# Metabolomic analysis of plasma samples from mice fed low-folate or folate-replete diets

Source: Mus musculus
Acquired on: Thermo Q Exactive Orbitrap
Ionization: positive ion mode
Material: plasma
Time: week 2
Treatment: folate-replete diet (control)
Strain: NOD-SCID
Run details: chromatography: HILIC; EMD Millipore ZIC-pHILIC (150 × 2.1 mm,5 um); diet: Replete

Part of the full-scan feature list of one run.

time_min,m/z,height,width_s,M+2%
14.18,175.113,9.1e5,20,-
14.18,853.619,2.5e5,18,-
14.18,198.104,1.6e5,20,-
14.18,858.554,1.5e5,10,-
14.18,229.091,1.3e5,23,-
14.18,75.075,8.4e4,11,-
14.20,184.124,8.0e5,22,-
14.20,167.104,2.3e5,20,-
14.20,241.065,7.6e4,20,-
14.22,207.109,3.4e5,19,-
14.22,175.091,1.2e5,28,-
14.22,915.725,1.2e5,13,-
14.22,931.294,1.1e5,20,-
14.24,138.105,1.8e5,22,-
14.26,259.075,1.2e5,25,-
14.28,975.421,1.4e5,12,-
14.28,956.376,7.8e4,8,-
14.32,845.248,1.1e5,12,-
14.36,845.048,8.6e4,10,-
14.38,877.860,7.4e4,18,-
14.49,975.494,9.8e4,17,-
14.49,910.329,9.7e4,11,-
14.49,769.271,9.4e4,13,-
14.53,659.663,9.7e4,15,-
14.53,659.233,7.9e4,12,-
14.55,212.105,1.2e5,23,-
14.55,849.339,1.1e5,18,-
14.55,769.104,1.1e5,16,-
14.55,889.319,9.0e4,27,-
14.57,659.377,1.1e5,17,-
14.59,189.135,8.0e5,19,-
14.59,803.289,7.4e4,11,-
14.61,141.051,8.0e4,122,-
14.63,212.084,1.2e5,17,-
14.65,803.408,7.8e4,7,-
14.67,803.848,8.0e4,15,-
14.67,724.409,8.0e4,11,-
14.69,803.648,1.4e5,17,-
14.69,290.087,1.4e5,164,-
14.69,910.395,1.3e5,9,-
14.73,724.242,8.2e4,12,-
14.75,616.175,3.1e5,43,-
14.75,175.113,8.8e4,13,-
14.81,142.948,1.1e5,196,-
14.87,807.572,8.3e4,17,-
14.91,164.067,1.1e5,205,-
14.95,839.241,1.3e5,15,-
14.97,138.055,2.2e5,207,-
14.99,839.442,1.3e5,26,-
14.99,220.925,1.1e5,180,-
15.01,673.229,3.8e5,177,-
15.03,839.641,1.1e5,18,-
15.14,396.915,1.4e5,181,-
15.20,785.585,8.1e4,29,-
15.26,674.231,1.3e5,73,-
15.42,175.090,7.6e4,66,-
15.44,212.176,8.2e4,54,-
15.50,400.887,1.0e5,191,-
15.60,212.016,8.0e4,21,-
15.62,123.040,2.7e5,374,-
15.74,306.852,1.1e5,22,-
15.74,173.137,8.5e4,91,-
15.76,199.169,7.8e4,129,-
15.78,257.933,7.0e5,17,-
15.80,262.888,4.7e5,19,-
15.80,284.870,2.7e5,17,-
15.80,337.899,2.1e5,18,-
15.80,150.027,1.4e5,244,-
15.82,193.134,1.2e5,219,-
15.82,391.960,1.1e5,147,-
15.89,342.854,8.9e4,18,-
15.95,73.065,9.7e5,184,-
15.95,214.099,2.7e5,162,-
15.95,212.015,1.0e5,13,-
15.95,133.097,9.1e4,158,-
15.95,195.123,7.5e4,47,-
16.01,139.018,8.6e4,123,-
16.13,156.077,4.6e5,164,-
16.13,239.139,4.1e5,209,-
16.13,228.196,2.8e5,195,-
16.13,212.087,2.6e5,140,-
16.15,165.088,1.7e5,152,-
16.15,110.071,7.5e4,116,-
16.23,276.196,3.2e5,197,-
16.23,313.175,1.3e5,310,-
16.25,205.086,1.0e5,175,-
16.35,261.121,1.3e5,146,-
16.35,190.050,7.4e4,157,-
16.37,352.921,1.1e5,105,-
16.37,113.071,9.4e4,197,-
16.43,331.002,7.4e4,113,-
16.45,304.899,1.2e5,189,-
16.45,278.903,9.2e4,187,-
16.47,400.244,1.4e5,209,-
16.49,230.140,2.8e5,219,-
16.49,97.991,1.2e5,244,-
16.49,212.177,1.1e5,146,-
16.49,130.159,8.9e4,145,-
16.51,146.980,6.1e5,199,-
16.51,194.118,2.2e5,185,-
